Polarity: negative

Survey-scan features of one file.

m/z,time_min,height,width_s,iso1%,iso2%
178.859,11.93,6.9e0,5,-,-
134.878,11.94,3.0e1,4,-,-
103.923,11.94,8.0e0,2,-,-
206.971,11.94,7.1e0,6,-,-
146.934,11.96,7.1e0,4,-,-
405.268,11.97,3.5e1,10,-,-
485.276,12.00,3.3e1,8,-,-
117.925,12.02,2.1e1,5,-,-
311.171,12.02,1.3e1,4,-,-
114.934,12.02,9.1e0,5,-,-
138.872,12.02,2.7e1,7,-,-
141.868,12.02,1.2e1,9,-,-
135.901,12.02,7.1e0,4,-,-
104.920,12.03,6.1e0,3,-,-
162.839,12.05,6.0e1,34,-,-
151.880,12.05,7.9e0,8,-,-
199.862,12.05,7.1e0,4,-,-
129.870,12.05,6.1e0,6,-,-
134.983,12.05,5.1e0,6,-,-
265.149,12.06,1.2e1,5,-,-
199.808,12.07,3.6e1,8,-,-
117.929,12.08,2.0e1,4,-,-
118.993,12.08,6.1e0,6,-,-
115.922,12.08,3.8e1,5,-,-
102.945,12.08,1.3e1,9,-,-
174.830,12.09,4.7e1,48,-,-
137.008,12.09,3.1e1,25,-,-
178.984,12.09,6.1e0,4,-,-
157.868,12.11,7.1e0,3,-,-
324.763,12.12,1.0e1,5,-,-
486.293,12.12,9.1e0,3,-,-
140.871,12.12,8.1e0,6,-,-
145.933,12.14,8.1e0,11,-,-
485.280,12.15,3.0e1,6,-,-
277.147,12.15,7.1e0,4,-,-
200.850,12.16,6.1e0,3,-,-
164.839,12.17,2.1e1,7,-,-
199.805,12.18,4.3e1,12,-,-
134.892,12.18,2.7e1,6,-,-
100.931,12.18,2.4e1,7,-,-
328.755,12.18,8.1e0,6,-,-
312.740,12.19,8.1e0,4,-,-
136.874,12.19,4.0e1,6,-,-
127.872,12.19,2.1e1,6,-,-
339.208,12.19,6.8e0,3,-,-
138.868,12.20,1.7e1,3,-,-
164.834,12.21,1.9e1,6,-,-
297.727,12.22,6.1e0,4,-,-
135.893,12.23,7.1e0,7,-,-
180.866,12.24,1.6e1,6,-,-
102.951,12.24,1.5e1,8,-,-
114.938,12.24,1.0e1,3,-,-
279.166,12.26,1.0e1,6,-,-
206.974,12.26,9.1e0,4,-,-
143.863,12.26,9.1e0,6,-,-
207.843,12.27,7.1e0,3,-,-
195.814,12.28,5.8e1,5,-,-
206.830,12.28,1.2e1,12,-,-
141.870,12.28,1.1e1,11,-,-
162.983,12.28,9.1e0,4,-,-
128.930,12.28,5.1e0,4,-,-
117.926,12.29,2.3e1,4,-,-
195.810,12.30,5.6e1,20,-,-
311.173,12.30,2.7e1,7,-,-
146.940,12.30,6.1e0,5,-,-
140.869,12.30,1.5e1,9,-,-
159.870,12.30,1.4e1,5,-,-
314.740,12.30,1.4e1,5,-,-
157.861,12.30,5.1e0,5,-,-
137.894,12.30,5.1e0,5,-,-
112.984,12.31,8.1e0,5,-,-
180.861,12.34,1.4e1,6,-,-
183.016,12.34,1.0e1,6,-,-
153.872,12.34,6.1e0,5,-,-
100.930,12.35,2.4e1,7,-,-
134.987,12.35,6.1e0,7,-,-
104.908,12.35,5.1e0,7,-,-
114.937,12.35,1.2e1,3,-,-
206.823,12.35,8.1e0,4,-,-
117.929,12.36,2.0e1,9,-,-
102.914,12.36,8.7e0,4,-,-
135.902,12.37,8.0e0,10,-,-
157.925,12.38,6.1e0,6,-,-
178.980,12.38,5.1e0,5,-,-
134.886,12.39,4.8e1,8,-,-
114.950,12.39,6.1e0,6,-,-
451.338,12.41,8.1e0,5,-,-
125.874,12.41,2.6e1,12,-,-
143.865,12.42,9.2e0,3,-,-
129.870,12.42,6.5e0,12,-,-
162.984,12.42,6.1e0,4,-,-
136.871,12.43,3.1e1,6,-,-
134.894,12.44,3.6e1,3,-,-
127.869,12.44,2.1e1,23,-,-
161.868,12.44,1.3e1,4,-,-
293.177,12.44,9.1e0,4,-,-
134.875,12.45,3.3e1,8,-,-
405.267,12.45,3.2e1,12,-,-
102.911,12.45,1.1e1,4,-,-
171.836,12.45,1.0e1,6,-,-
